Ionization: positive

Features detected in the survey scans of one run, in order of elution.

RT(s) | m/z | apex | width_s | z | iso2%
282 | 165.057 | 3.0e1 | 3 | - | -
282 | 303.036 | 1.4e1 | 3 | - | -
282 | 323.029 | 8.1e0 | 4 | - | -
282 | 128.956 | 5.5e1 | 39 | 1 | -
284 | 130.973 | 5.1e1 | 5 | - | -
284 | 316.034 | 1.6e1 | 4 | - | -
284 | 112.024 | 1.2e1 | 6 | - | -
284 | 143.963 | 1.0e1 | 4 | - | -
284 | 159.969 | 1.3e1 | 6 | - | -
285 | 169.983 | 1.0e1 | 7 | - | -
286 | 112.020 | 2.1e1 | 16 | - | -
286 | 479.078 | 2.0e1 | 5 | - | -
287 | 149.026 | 7.1e0 | 7 | - | -
287 | 116.978 | 7.1e0 | 4 | - | -
287 | 100.513 | 9.3e0 | 6 | - | -
288 | 156.972 | 1.3e1 | 6 | - | -
289 | 577.117 | 2.9e1 | 6 | - | -
289 | 154.993 | 1.2e1 | 3 | - | -
290 | 100.518 | 8.8e0 | 3 | - | -
290 | 595.133 | 2.7e1 | 8 | - | -
290 | 165.056 | 2.1e1 | 3 | - | -
290 | 678.048 | 1.6e1 | 4 | - | -
291 | 856.078 | 1.8e1 | 5 | - | -
291 | 764.143 | 1.3e1 | 4 | - | -
291 | 823.132 | 3.0e1 | 3 | - | -
291 | 420.064 | 1.2e1 | 3 | - | -
292 | 177.054 | 4.7e1 | 5 | - | -
292 | 1594.181 | 2.4e1 | 4 | - | -
292 | 115.971 | 1.7e1 | 2 | - | -
292 | 117.933 | 7.1e0 | 5 | - | -
293 | 649.030 | 2.8e1 | 4 | - | -
293 | 782.604 | 2.2e1 | 4 | - | -
293 | 1564.202 | 2.2e1 | 4 | - | -
293 | 824.544 | 1.8e1 | 2 | - | -
293 | 679.047 | 1.5e1 | 4 | - | -
293 | 143.049 | 1.1e1 | 6 | - | -
293 | 830.068 | 7.1e0 | 3 | - | -
293 | 1195.144 | 6.3e0 | 3 | - | -
293 | 158.006 | 3.6e1 | 16 | - | -
293 | 413.046 | 3.6e1 | 4 | - | -
294 | 509.108 | 2.5e1 | 3 | - | -
295 | 186.958 | 3.1e1 | 4 | - | -
296 | 141.965 | 3.8e1 | 6 | - | -
296 | 219.096 | 6.6e0 | 3 | - | -
297 | 515.121 | 3.7e1 | 3 | - | -
297 | 186.953 | 3.0e1 | 5 | - | -
297 | 207.064 | 2.0e1 | 4 | - | -
297 | 596.231 | 8.1e0 | 5 | - | -
297 | 117.937 | 5.5e0 | 7 | - | -
297 | 273.161 | 1.3e1 | 5 | - | -
297 | 139.989 | 7.1e0 | 7 | - | -
298 | 158.001 | 3.9e1 | 4 | - | -
298 | 114.978 | 1.2e1 | 5 | - | -
298 | 145.926 | 8.1e0 | 4 | - | -
300 | 112.020 | 1.8e1 | 12 | - | -
300 | 159.969 | 1.5e1 | 5 | - | -
300 | 125.987 | 7.5e0 | 3 | - | -
300 | 112.957 | 1.6e1 | 4 | - | -
301 | 577.115 | 3.0e1 | 7 | - | -
301 | 117.960 | 7.1e0 | 8 | - | -
302 | 112.023 | 2.0e1 | 6 | - | -
302 | 171.994 | 1.1e1 | 7 | - | -
302 | 189.090 | 9.0e0 | 5 | - | -
303 | 655.128 | 2.2e1 | 3 | - | -
303 | 801.168 | 1.1e1 | 2 | - | -
304 | 126.965 | 7.1e0 | 7 | - | -
305 | 158.006 | 4.2e1 | 15 | - | -
306 | 307.081 | 1.0e1 | 3 | - | -
306 | 111.522 | 6.1e0 | 3 | - | -
307 | 447.154 | 2.7e1 | 3 | - | -
307 | 594.224 | 1.0e1 | 3 | - | -
308 | 552.221 | 2.0e1 | 6 | - | -
309 | 128.958 | 4.6e1 | 3 | - | -
309 | 130.012 | 1.9e1 | 7 | - | -
309 | 112.973 | 1.1e1 | 4 | - | -
309 | 801.163 | 4.5e1 | 3 | 1 | -
309 | 128.953 | 4.2e1 | 8 | - | -
309 | 588.259 | 8.1e0 | 3 | - | -
310 | 114.975 | 1.5e1 | 4 | - | -
310 | 774.156 | 8.1e0 | 5 | - | -
311 | 799.113 | 1.5e1 | 4 | - | -
311 | 639.134 | 2.3e1 | 4 | - | -
311 | 102.020 | 2.2e1 | 6 | - | -
311 | 236.938 | 1.0e1 | 8 | - | -
312 | 186.955 | 3.7e1 | 4 | - | -
312 | 258.881 | 7.1e0 | 7 | - | -
313 | 171.990 | 1.4e1 | 8 | - | -
314 | 112.020 | 2.0e1 | 6 | - | -
314 | 111.981 | 1.5e1 | 4 | - | -
314 | 126.962 | 6.1e0 | 9 | - | -
315 | 105.037 | 1.4e1 | 3 | - | -
315 | 401.139 | 9.0e0 | 3 | - | -
315 | 877.092 | 6.8e0 | 3 | - | -
316 | 128.957 | 4.3e1 | 8 | - | -
316 | 158.003 | 3.4e1 | 13 | - | -
317 | 236.162 | 7.9e0 | 4 | - | -
317 | 143.035 | 7.1e0 | 2 | - | -
317 | 111.524 | 6.1e0 | 14 | - | -
318 | 1040.104 | 3.4e1 | 3 | - | -
318 | 633.040 | 2.1e1 | 3 | - | -
318 | 495.305 | 1.8e1 | 4 | - | -
318 | 588.044 | 5.8e1 | 4 | - | -
318 | 546.015 | 2.0e1 | 4 | - | -
319 | 592.019 | 4.5e1 | 3 | - | -
319 | 522.218 | 1.7e1 | 6 | - | -
319 | 508.078 | 1.1e1 | 4 | - | -
319 | 186.958 | 3.6e1 | 8 | - | -
319 | 112.017 | 1.6e1 | 6 | - | -
320 | 130.971 | 5.2e1 | 3 | - | -
320 | 199.984 | 8.1e0 | 3 | - | -
321 | 114.977 | 1.2e1 | 3 | - | -
321 | 145.937 | 1.2e1 | 5 | - | -
322 | 111.988 | 1.8e1 | 4 | - | -
323 | 112.023 | 2.2e1 | 17 | - | -
323 | 520.184 | 1.2e1 | 9 | - | -
323 | 149.948 | 6.4e0 | 3 | - | -
324 | 110.022 | 1.9e1 | 6 | - | -
324 | 236.931 | 8.5e0 | 4 | - | -
325 | 141.961 | 3.7e1 | 7 | - | -
325 | 143.042 | 7.1e0 | 5 | - | -
326 | 130.016 | 1.6e1 | 5 | - | -
326 | 100.513 | 1.2e1 | 20 | - | -
326 | 117.936 | 8.1e0 | 5 | - | -
327 | 741.162 | 8.1e0 | 6 | - | -
328 | 130.010 | 2.0e1 | 5 | - | -
328 | 110.025 | 1.7e1 | 4 | - | -
328 | 149.017 | 5.2e0 | 2 | - | -
329 | 102.017 | 2.0e1 | 18 | - | -
329 | 392.246 | 1.1e1 | 5 | - | -
329 | 141.963 | 4.2e1 | 11 | - | -
329 | 158.006 | 4.0e1 | 9 | - | -
329 | 169.980 | 2.2e1 | 7 | - | -
329 | 114.973 | 1.2e1 | 17 | - | -
330 | 744.167 | 1.8e1 | 4 | - | -
330 | 182.975 | 1.2e1 | 7 | - | -
330 | 111.523 | 8.1e0 | 7 | - | -
331 | 186.959 | 3.6e1 | 4 | - | -
331 | 331.066 | 2.5e1 | 3 | - | -
331 | 208.947 | 6.0e0 | 5 | - | -
333 | 115.972 | 1.9e1 | 5 | - | -
334 | 112.023 | 2.0e1 | 4 | - | -
335 | 126.965 | 8.7e0 | 5 | - | -
335 | 156.962 | 9.1e0 | 4 | - | -
337 | 112.020 | 2.4e1 | 17 | - | -
337 | 111.988 | 1.9e1 | 15 | - | -
337 | 130.011 | 1.9e1 | 10 | - | -
337 | 102.019 | 1.9e1 | 11 | - | -
337 | 720.174 | 1.5e1 | 5 | - | -
337 | 236.942 | 8.1e0 | 5 | - | -
339 | 719.160 | 3.4e1 | 3 | - | -
340 | 141.967 | 4.3e1 | 4 | - | -
340 | 303.865 | 7.1e0 | 5 | - | -
340 | 128.955 | 5.6e1 | 27 | 1 | -
340 | 115.968 | 1.5e1 | 6 | - | -
340 | 142.962 | 6.9e0 | 5 | - | -
340 | 124.961 | 6.1e0 | 6 | - | -
341 | 169.982 | 1.4e1 | 3 | - | -
341 | 159.966 | 1.2e1 | 4 | - | -
341 | 740.138 | 1.4e1 | 3 | - | -
341 | 143.963 | 1.3e1 | 5 | - | -
342 | 100.516 | 1.5e1 | 8 | - | -
342 | 126.974 | 7.1e0 | 4 | - | -
342 | 116.978 | 9.1e0 | 8 | - | -
345 | 771.154 | 2.5e1 | 2 | - | -
345 | 112.967 | 7.1e0 | 5 | - | -
345 | 113.017 | 5.5e0 | 5 | - | -
345 | 102.016 | 1.5e1 | 4 | - | -
346 | 186.958 | 3.4e1 | 11 | - | -
346 | 461.150 | 6.1e0 | 5 | - | -
347 | 331.065 | 1.7e1 | 3 | - | -
347 | 330.058 | 9.1e0 | 2 | - | -
348 | 451.214 | 8.1e0 | 4 | - | -
348 | 130.013 | 1.4e1 | 3 | - | -
349 | 154.993 | 1.9e1 | 4 | - | -
349 | 102.020 | 1.8e1 | 6 | - | -
349 | 185.960 | 6.1e0 | 4 | - | -
349 | 579.092 | 3.1e1 | 5 | - | -
350 | 114.979 | 1.4e1 | 7 | - | -
350 | 112.959 | 1.1e1 | 8 | - | -
350 | 184.978 | 1.0e1 | 8 | - | -
351 | 557.128 | 3.2e1 | 5 | 1 | -
351 | 115.971 | 1.7e1 | 7 | - | -
351 | 241.884 | 1.1e1 | 3 | - | -
352 | 111.987 | 2.4e1 | 5 | - | -
352 | 112.963 | 1.2e1 | 3 | - | -
352 | 156.967 | 7.1e0 | 3 | - | -
352 | 210.027 | 6.1e0 | 6 | - | -
352 | 110.023 | 2.0e1 | 13 | - | -
353 | 186.953 | 3.4e1 | 4 | - | -
353 | 102.017 | 1.1e1 | 5 | - | -
354 | 139.040 | 3.4e1 | 3 | - | -
354 | 143.040 | 9.0e0 | 3 | - | -
355 | 112.022 | 2.3e1 | 10 | - | -
355 | 126.956 | 8.1e0 | 3 | - | -
356 | 358.125 | 2.2e1 | 2 | - | -
356 | 100.516 | 9.1e0 | 4 | - | -
356 | 140.998 | 5.2e0 | 4 | - | -
356 | 1137.296 | 1.0e1 | 7 | - | -
356 | 140.957 | 5.1e0 | 10 | - | -
357 | 141.963 | 4.6e1 | 26 | - | -
